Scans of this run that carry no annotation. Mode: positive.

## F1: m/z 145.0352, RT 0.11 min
strong (>30%): 84.9598 122.0192
medium (5-30%): 97.0076 102.9703 120.9808 121.9662
weak (<5%): 56.9652 62.9294 118.9672 145.0348

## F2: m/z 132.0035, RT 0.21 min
strong (>30%): 72.9374 90.9477 99.0033 113.9637 122.0192
medium (5-30%): 86.0965 88.0042 97.0078 108.9582 125.9609

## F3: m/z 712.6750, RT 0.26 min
strong (>30%): 80.9479 96.9219 191.0405 216.9227
medium (5-30%): 82.9448 90.9769 98.9188 206.8945 208.8914 256.8205

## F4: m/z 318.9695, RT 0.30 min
strong (>30%): 80.9479 203.0524
medium (5-30%): 82.9449 138.9064
weak (<5%): 204.0565

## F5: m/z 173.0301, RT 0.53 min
strong (>30%): 122.0192 148.9771 149.9406 150.0143
medium (5-30%): 90.9032 99.0033 114.0914 130.9664 131.9296 132.0036

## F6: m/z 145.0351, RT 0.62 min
strong (>30%): 84.9598 122.0192
medium (5-30%): 97.0076 102.9702 120.9809 121.9661
weak (<5%): 56.9653 62.9295 126.0913 135.0078

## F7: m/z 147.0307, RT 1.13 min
strong (>30%): 123.9643 124.0148
medium (5-30%): 64.9276 84.9598 88.9523 97.0074 122.0191 123.0226 142.0255
weak (<5%): 130.0082

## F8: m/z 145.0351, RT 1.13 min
strong (>30%): 84.9597 122.0191
medium (5-30%): 97.0075 102.9702 120.9807 121.9661
weak (<5%): 56.9653 62.9294

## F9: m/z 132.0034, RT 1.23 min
strong (>30%): 72.9373 99.0032 122.0191
medium (5-30%): 86.0964 90.9476 97.0077 108.9582 113.9636 125.9609
weak (<5%): 107.9503

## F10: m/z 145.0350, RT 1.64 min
strong (>30%): 84.9597 122.0191
medium (5-30%): 97.0075 102.9702 120.9807 121.9660
weak (<5%): 56.9652 62.9294

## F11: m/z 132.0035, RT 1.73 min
strong (>30%): 72.9373 99.0032 122.0191
medium (5-30%): 86.0965 90.9476 97.0075 108.9583 113.9637 125.9608
weak (<5%): 71.9295

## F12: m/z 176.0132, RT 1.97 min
strong (>30%): 106.9919 125.0025
medium (5-30%): 97.0073 128.9508 135.9452 146.9612 153.9554 158.0025 176.0133
weak (<5%): 125.9610

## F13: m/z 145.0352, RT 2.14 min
strong (>30%): 84.9598 122.0192
medium (5-30%): 97.0076 102.9702 120.9808 121.9661
weak (<5%): 56.9652

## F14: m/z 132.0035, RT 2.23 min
strong (>30%): 72.9373 99.0032 122.0192
medium (5-30%): 86.0964 90.9476 97.0077 113.9636 125.9609
weak (<5%): 107.9505 108.9582

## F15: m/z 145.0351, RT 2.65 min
strong (>30%): 84.9597 122.0191
medium (5-30%): 97.0076 102.9702 120.9808 121.9661
weak (<5%): 56.9652 62.9293

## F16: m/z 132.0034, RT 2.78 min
strong (>30%): 72.9374 99.0032 122.0192
medium (5-30%): 86.0964 90.9477 97.0076 108.9583 113.9637 125.9610
weak (<5%): 71.9296

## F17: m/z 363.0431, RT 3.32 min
strong (>30%): 208.0396 335.0463 353.0586 363.0443
medium (5-30%): 68.0779 78.8947 226.0499 232.9284 353.8763

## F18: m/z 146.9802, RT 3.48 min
strong (>30%): 123.9643 124.0148
medium (5-30%): 64.9276 84.9597 88.9525 97.0076 105.9536 122.0194 123.0230 142.0254

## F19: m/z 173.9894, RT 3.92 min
strong (>30%): 97.0075 106.9919 125.0025
medium (5-30%): 55.9349 128.9507 135.9455 146.9616 153.9557 158.0028 166.0292

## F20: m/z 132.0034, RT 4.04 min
strong (>30%): 99.0032 122.0191
medium (5-30%): 72.9373 86.0964 87.0041 88.0042 88.0232 90.9476 97.0081 113.9636

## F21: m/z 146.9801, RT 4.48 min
strong (>30%): 123.9643 124.0148
medium (5-30%): 64.9276 84.9597 88.9525 105.9538 122.0189 142.0253
weak (<5%): 97.0076 102.9703

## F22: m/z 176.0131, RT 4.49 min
strong (>30%): 97.0076 106.9919 125.0025
medium (5-30%): 92.9492 128.9505 135.9452 146.9614 148.0194 158.0029 166.0297

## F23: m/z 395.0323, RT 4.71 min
strong (>30%): 367.0384 385.0486
medium (5-30%): 349.0280 370.0248 386.0511
weak (<5%): 368.0394

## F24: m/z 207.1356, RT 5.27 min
strong (>30%): 84.9597 143.9967
medium (5-30%): 102.9702 120.9811 125.9859 149.0600 184.9699
weak (<5%): 162.0076 165.1137 207.1352

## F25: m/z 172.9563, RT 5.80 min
strong (>30%): 122.0192 150.0142
medium (5-30%): 99.0033 100.1121 132.0034 148.9772 149.9404
weak (<5%): 90.9034

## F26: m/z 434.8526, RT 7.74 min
strong (>30%): 90.9765 220.9352
medium (5-30%): 98.0344 112.8874 288.9195 374.0161 429.2856
weak (<5%): 78.0867 160.0681

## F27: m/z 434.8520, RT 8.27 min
strong (>30%): 90.9766 220.9342
medium (5-30%): 158.9639 288.9216
weak (<5%): 117.9936 404.8554

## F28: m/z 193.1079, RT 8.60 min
strong (>30%): 135.0439
medium (5-30%): 58.0655 193.1088
weak (<5%): 107.0491 133.0642 151.0984 152.0819

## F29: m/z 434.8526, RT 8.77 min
strong (>30%): 90.9765 220.9350
medium (5-30%): 62.0126 126.8717 158.9633 205.9403 288.9217 373.0675
weak (<5%): 140.9899

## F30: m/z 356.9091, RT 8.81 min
strong (>30%): 90.9765 220.9342
medium (5-30%): 80.9479 288.9225 310.8993
weak (<5%): 80.8721 91.9799 139.0812 188.0970 240.2111

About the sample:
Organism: Homo sapiens
Mass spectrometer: Q Exactive
Run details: dose: dilution factor 25; material: serum (NIST SRM 1950); extract: 80% ethanol; method: Kinetex 2.6 um C18
Study: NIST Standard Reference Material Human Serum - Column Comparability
